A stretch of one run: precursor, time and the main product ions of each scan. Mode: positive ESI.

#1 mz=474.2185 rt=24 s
{86.0968, 38}, {87.1006, 2}, {119.0160, 9}, {127.0392, 3}, {129.1022, 3}, {130.0496, 4}, {130.0844, 2}, {132.1018, 100}, {133.0591, 2}, {133.1046, 6}, {134.0446, 2}, {136.0624, 20}, {137.0657, 1}, {145.0491, 2}, {152.0562, 2}, {202.0540, 1}, {205.0537, 1}, {214.0580, 3}, {265.0865, 9}, {267.0799, 1}, {268.1042, 13}, {269.1059, 2}

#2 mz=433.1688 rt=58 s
{129.1000, 6}, {215.0997, 4}, {229.0665, 7}, {301.1280, 11}, {433.1692, 100}

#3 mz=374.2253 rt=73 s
{116.0701, 7}, {119.0477, 11}, {147.0439, 100}, {148.0478, 9}, {171.1501, 5}, {199.0612, 7}, {199.1798, 11}

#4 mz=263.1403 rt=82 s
{70.0656, 5}, {115.0546, 4}, {142.0636, 21}, {145.0757, 6}, {170.0598, 100}, {171.0611, 13}, {188.0708, 26}, {189.0716, 5}

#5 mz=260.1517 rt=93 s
{84.0803, 3}, {115.0513, 4}, {116.0500, 4}, {129.0981, 3}, {130.1059, 3}, {142.0646, 20}, {143.0708, 2}, {145.0743, 3}, {149.0119, 3}, {170.0600, 100}, {171.0647, 13}, {175.1171, 2}, {188.0703, 30}, {189.0735, 4}

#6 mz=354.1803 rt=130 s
{119.0455, 4}, {135.0450, 5}, {136.0612, 27}, {145.0282, 5}, {147.0453, 23}, {148.0591, 13}, {163.0392, 42}, {164.0407, 4}, {193.0497, 20}, {204.1259, 4}, {220.1200, 5}, {221.0833, 4}, {222.0877, 5}, {222.1355, 100}, {223.1374, 15}

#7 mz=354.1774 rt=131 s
{135.0443, 5}, {136.0626, 30}, {143.1186, 3}, {147.0444, 8}, {148.0631, 11}, {163.0393, 19}, {193.0486, 21}, {194.0495, 4}, {204.1267, 6}, {221.0832, 4}, {222.1355, 100}, {223.1392, 13}, {354.1749, 6}

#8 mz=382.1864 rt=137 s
{178.0728, 100}, {179.0743, 10}, {206.0617, 12}, {252.1082, 49}, {253.1141, 7}, {283.1293, 6}, {301.1425, 10}

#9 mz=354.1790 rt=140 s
{133.0262, 6}, {136.0643, 12}, {143.1171, 6}, {147.0441, 13}, {148.0640, 7}, {163.0381, 9}, {193.0489, 43}, {194.0530, 8}, {221.0851, 10}, {222.1351, 100}, {223.1375, 16}

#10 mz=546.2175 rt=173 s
{121.0267, 4}, {129.1036, 4}, {164.0998, 4}, {169.1329, 9}, {173.0889, 4}, {192.0877, 22}, {215.1386, 4}, {244.0904, 4}, {264.1445, 11}, {546.2183, 100}

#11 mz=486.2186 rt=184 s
{84.0825, 4}, {86.0974, 6}, {116.0680, 6}, {120.0789, 3}, {129.0650, 3}, {129.0998, 7}, {133.0604, 4}, {136.0749, 4}, {148.0581, 4}, {150.0590, 3}, {159.1085, 6}, {177.0508, 3}, {183.1125, 5}, {199.1779, 6}, {200.1384, 7}, {201.1100, 3}, {204.1231, 5}, {207.1146, 3}, {216.1254, 3}, {222.1336, 100}, {223.1394, 11}, {228.1359, 3}, {230.1378, 6}, {231.0966, 4}, {258.1172, 4}, {260.1508, 3}, {270.1419, 3}, {352.1571, 5}, {354.1772, 52}, {355.1842, 7}, {486.2156, 12}

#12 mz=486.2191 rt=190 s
{86.0984, 2}, {110.0736, 1}, {116.0688, 1}, {120.0774, 3}, {129.1012, 2}, {136.0707, 3}, {148.0594, 2}, {204.1242, 6}, {205.1275, 1}, {222.1344, 100}, {223.1369, 12}, {224.1400, 1}, {231.1001, 1}, {259.0894, 1}, {264.1437, 1}, {352.1646, 4}, {353.1652, 1}, {354.1762, 52}, {355.1777, 10}, {356.1797, 1}, {484.2017, 2}, {486.2179, 19}

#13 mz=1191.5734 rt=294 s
{85.0278, 3}, {105.0183, 5}, {109.0995, 3}, {127.0372, 6}, {129.0532, 7}, {141.0169, 4}, {145.0482, 10}, {147.0636, 8}, {159.0275, 4}, {163.0590, 6}, {177.1623, 4}, {189.1631, 4}, {191.1776, 3}, {201.1629, 3}, {203.1782, 7}, {205.1567, 4}, {213.0371, 2}, {215.1769, 3}, {217.1933, 11}, {231.0487, 9}, {249.0589, 17}, {309.1151, 2}, {365.3179, 5}, {405.3496, 44}, {406.3531, 14}, {407.3581, 3}, {423.3595, 100}, {424.3632, 30}, {425.3663, 6}, {441.3694, 25}, {442.3735, 8}, {581.3802, 3}, {599.3896, 8}, {671.4102, 8}, {672.4139, 3}, {689.4203, 3}

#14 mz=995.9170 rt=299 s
{86.0957, 10}, {110.0707, 12}, {120.0794, 100}, {121.0838, 8}, {143.1207, 8}, {216.1249, 9}, {217.1169, 67}, {218.1172, 7}, {354.1697, 6}, {974.4154, 11}, {974.6578, 31}, {974.9061, 33}, {975.1572, 27}, {975.4103, 21}, {975.6580, 18}, {975.9107, 13}, {976.1605, 6}, {978.1580, 6}, {981.9087, 14}, {982.1596, 21}, {982.4140, 33}, {982.6598, 25}, {982.9090, 20}, {983.1668, 13}, {983.4196, 10}, {983.6782, 8}, {986.6614, 8}, {986.9097, 10}, {987.1638, 9}, {987.4115, 6}, {991.1566, 10}, {991.4124, 7}, {991.6644, 10}, {991.9149, 8}, {992.1511, 6}, {992.4187, 7}

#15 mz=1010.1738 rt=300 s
{86.0977, 9}, {110.0695, 10}, {120.0800, 100}, {121.0831, 7}, {143.1174, 11}, {171.1118, 8}, {177.0847, 8}, {180.1032, 8}, {199.1073, 11}, {216.1216, 11}, {217.1228, 7}, {274.1374, 66}, {275.1349, 7}, {393.1880, 8}, {411.2009, 7}, {982.4140, 9}, {988.6520, 9}, {988.9124, 22}, {989.1628, 28}, {989.4086, 29}, {989.6631, 24}, {989.9151, 19}, {990.1670, 14}, {992.1598, 8}, {992.4118, 8}, {996.1661, 8}, {996.4154, 28}, {996.6635, 25}, {996.9182, 26}, {997.1614, 14}, {997.4197, 18}, {1001.1660, 10}, {1001.4120, 10}, {1001.6694, 6}, {1005.6760, 11}, {1005.9101, 8}

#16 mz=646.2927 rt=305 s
{166.0854, 35}, {204.0643, 30}, {271.1424, 9}, {285.1206, 16}, {297.1215, 16}, {325.1178, 46}, {326.1211, 10}, {327.1293, 17}, {337.1167, 100}, {338.1217, 26}, {339.1284, 11}, {357.1424, 14}, {369.1425, 11}, {432.1884, 15}, {446.2021, 8}, {448.1827, 30}, {449.1900, 36}, {450.1991, 52}, {451.2039, 12}, {460.1834, 28}, {461.1899, 18}, {462.1985, 23}, {463.2065, 14}, {474.1964, 12}, {476.1781, 8}, {478.1949, 15}, {490.1947, 88}, {491.1999, 66}, {492.2078, 45}, {493.2133, 17}, {522.2201, 26}, {523.2269, 20}, {524.2305, 8}, {595.2524, 7}, {613.2623, 77}, {614.2635, 26}

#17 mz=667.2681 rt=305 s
{109.1021, 4}, {121.0991, 4}, {137.1324, 4}, {141.0168, 9}, {145.0488, 11}, {149.1310, 7}, {159.0244, 4}, {163.0610, 4}, {163.1465, 4}, {275.2734, 6}, {293.1267, 5}, {293.2850, 7}, {311.1365, 18}, {349.1211, 5}, {379.1233, 3}, {468.1838, 3}, {469.1917, 8}, {470.1985, 7}, {472.1823, 19}, {473.1830, 6}, {512.1768, 7}, {513.1849, 32}, {514.1845, 16}, {515.1909, 5}, {516.1993, 4}, {591.2498, 11}, {592.2590, 5}, {622.0230, 67}, {623.0172, 6}, {635.2451, 100}, {636.2452, 50}, {637.2482, 9}, {664.2698, 3}, {667.2718, 47}

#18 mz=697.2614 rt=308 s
{133.0653, 11}, {137.0590, 88}, {138.0624, 9}, {161.0590, 65}, {175.0739, 33}, {187.0743, 32}, {199.0750, 26}, {261.0925, 14}, {265.0842, 37}, {277.0814, 10}, {285.1096, 48}, {286.1124, 16}, {289.0843, 25}, {293.1116, 10}, {297.1102, 71}, {298.1148, 18}, {303.0960, 14}, {307.0967, 9}, {309.1100, 19}, {310.1156, 11}, {321.1106, 100}, {322.1154, 19}, {323.1212, 15}, {335.1269, 41}, {336.1319, 10}, {347.1262, 27}, {425.1333, 11}, {445.1658, 25}, {457.1688, 10}, {469.1601, 20}, {470.1670, 9}, {587.2020, 11}, {607.2281, 12}, {619.2293, 22}, {631.2236, 17}, {632.2362, 11}

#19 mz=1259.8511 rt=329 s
{70.0657, 3}, {104.0522, 7}, {120.0797, 7}, {171.1484, 9}, {199.1443, 4}, {217.1172, 24}, {336.1646, 3}, {354.1746, 10}, {374.1683, 6}, {505.2089, 2}, {1193.4800, 3}, {1193.8029, 3}, {1194.1411, 4}, {1215.5002, 8}, {1215.8383, 13}, {1216.1732, 13}, {1216.5076, 12}, {1216.8356, 7}, {1217.1698, 4}, {1217.5100, 3}, {1226.8331, 3}, {1227.1595, 3}, {1227.5042, 3}, {1234.1852, 4}, {1234.5173, 3}, {1234.8572, 4}, {1249.8512, 4}, {1250.1855, 6}, {1250.5216, 6}, {1250.8514, 6}, {1251.1848, 5}, {1251.5260, 3}, {1253.5074, 4}, {1253.8436, 3}, {1254.1796, 3}, {1259.8513, 100}

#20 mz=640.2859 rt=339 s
{205.0859, 5}, {243.0640, 2}, {272.1263, 3}, {273.1260, 2}, {294.1047, 4}, {295.1064, 2}, {366.1323, 3}, {368.1799, 44}, {369.1663, 100}, {370.1713, 22}, {371.1720, 3}, {611.2197, 2}

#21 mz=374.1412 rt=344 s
{86.0961, 2}, {112.0761, 5}, {135.0424, 15}, {143.0497, 3}, {159.0435, 2}, {161.0598, 3}, {171.0415, 5}, {173.0576, 8}, {200.9976, 3}, {201.0533, 82}, {202.0566, 9}, {286.0795, 2}, {286.1419, 100}, {287.1438, 16}, {288.1503, 3}

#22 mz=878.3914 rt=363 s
{308.1234, 100}, {309.1265, 19}, {310.1285, 2}, {326.1337, 10}, {327.1370, 2}, {447.6824, 2}, {448.1837, 1}, {456.6869, 6}, {457.1887, 3}, {457.6905, 1}, {590.2487, 3}, {590.7504, 2}, {593.2568, 4}, {594.2602, 1}

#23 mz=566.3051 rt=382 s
{81.0692, 2}, {83.0858, 2}, {93.0687, 2}, {95.0852, 5}, {107.0840, 2}, {116.0704, 10}, {117.0711, 2}, {121.0984, 2}, {134.0791, 2}, {147.1192, 2}, {173.1306, 2}, {214.0431, 2}, {335.2555, 100}, {336.2589, 25}, {337.2654, 3}, {471.1826, 7}

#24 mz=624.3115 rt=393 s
{112.0750, 13}, {141.0692, 1}, {161.0592, 2}, {164.1055, 2}, {169.0632, 5}, {197.0587, 4}, {199.0740, 6}, {227.0688, 54}, {228.0723, 7}, {312.1577, 100}, {313.1609, 19}, {314.1641, 3}, {477.9878, 2}, {540.0034, 4}, {558.0129, 1}, {622.0251, 42}

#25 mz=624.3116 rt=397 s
{112.0749, 23}, {113.0783, 1}, {141.0690, 1}, {161.0585, 2}, {164.1055, 5}, {169.0638, 7}, {197.0583, 4}, {199.0741, 7}, {200.0765, 1}, {227.0687, 54}, {228.0718, 8}, {229.0779, 1}, {312.1573, 100}, {313.1605, 19}, {314.1634, 3}, {477.9878, 1}, {540.0024, 3}, {558.0151, 1}, {622.0247, 36}

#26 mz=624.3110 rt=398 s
{112.0752, 17}, {113.0788, 1}, {161.0582, 1}, {164.1059, 3}, {169.0641, 5}, {197.0591, 3}, {199.0748, 5}, {227.0686, 32}, {228.0722, 5}, {299.2177, 1}, {312.1577, 53}, {313.1608, 10}, {314.1633, 1}, {393.9679, 2}, {413.9708, 1}, {415.9696, 1}, {455.9838, 2}, {475.9875, 2}, {477.9871, 4}, {540.0024, 10}, {558.0135, 4}, {622.0249, 100}

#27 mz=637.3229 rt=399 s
{98.0618, 4}, {112.0758, 22}, {122.0587, 9}, {131.0500, 7}, {135.1105, 3}, {140.0691, 10}, {152.0680, 9}, {161.0616, 12}, {164.1091, 4}, {165.1134, 16}, {166.1178, 4}, {169.0609, 10}, {170.0742, 4}, {188.0910, 39}, {197.0586, 4}, {199.0754, 7}, {206.1025, 5}, {220.0352, 7}, {227.0676, 45}, {228.0721, 7}, {294.0716, 6}, {312.1590, 69}, {313.1617, 16}, {324.0822, 4}, {326.1734, 99}, {327.1744, 23}, {328.1816, 4}, {337.2729, 100}, {338.2754, 15}, {473.2071, 4}, {522.2454, 4}, {538.2866, 12}, {556.2994, 33}, {557.3030, 11}, {586.3132, 5}, {604.3247, 5}

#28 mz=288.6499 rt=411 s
{115.0540, 21}, {135.0442, 34}, {136.0454, 8}, {143.0474, 22}, {151.0959, 7}, {159.0451, 6}, {171.0437, 23}, {172.0465, 5}, {173.0616, 10}, {201.0534, 100}, {202.0560, 13}, {256.0003, 7}, {286.1412, 15}

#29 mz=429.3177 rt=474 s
{429.3174, 100}

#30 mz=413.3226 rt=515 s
{135.0425, 37}, {337.2061, 7}, {340.2017, 5}, {413.3223, 100}

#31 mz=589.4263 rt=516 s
{587.5422, 13}, {589.4269, 100}

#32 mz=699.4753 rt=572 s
{365.0989, 5}, {699.4739, 100}

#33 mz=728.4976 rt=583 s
{115.0723, 6}, {447.2923, 4}, {728.4943, 100}

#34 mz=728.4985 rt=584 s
{727.4838, 11}, {727.8076, 7}, {727.9846, 4}, {728.4921, 100}

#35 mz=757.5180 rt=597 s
{125.0002, 3}, {184.0730, 100}, {185.0746, 5}, {365.1022, 4}, {757.5139, 72}

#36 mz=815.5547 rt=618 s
{117.0874, 6}, {184.0716, 19}, {203.0516, 4}, {365.1062, 3}, {505.3269, 3}, {621.4176, 3}, {679.4669, 4}, {815.5587, 100}

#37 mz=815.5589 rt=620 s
{117.0887, 2}, {158.1238, 2}, {175.1355, 3}, {184.0757, 13}, {203.0542, 3}, {284.8132, 2}, {365.1090, 3}, {389.2497, 2}, {447.2926, 2}, {505.3355, 2}, {621.4211, 4}, {737.4927, 2}, {795.5428, 2}, {815.5573, 100}

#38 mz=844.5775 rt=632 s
{117.0917, 3}, {175.1347, 3}, {447.2942, 2}, {790.1901, 2}, {844.5789, 100}

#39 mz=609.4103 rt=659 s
{203.0557, 7}, {609.4095, 100}

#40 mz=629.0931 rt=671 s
{438.2903, 5}, {447.2972, 3}, {629.0928, 100}

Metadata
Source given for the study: food fermentation metagenome
Mass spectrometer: maXis
Preparation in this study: Standard ethanol extraction; C18 reversed-phase UHPLC, Bruker maXis Impact, positive polarity data-dependent LC-MS/MS.
Dose: 10 uL injection
Extract: ethanol
Method: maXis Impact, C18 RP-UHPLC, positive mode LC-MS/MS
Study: GFOP - Food - Plate4 fermented
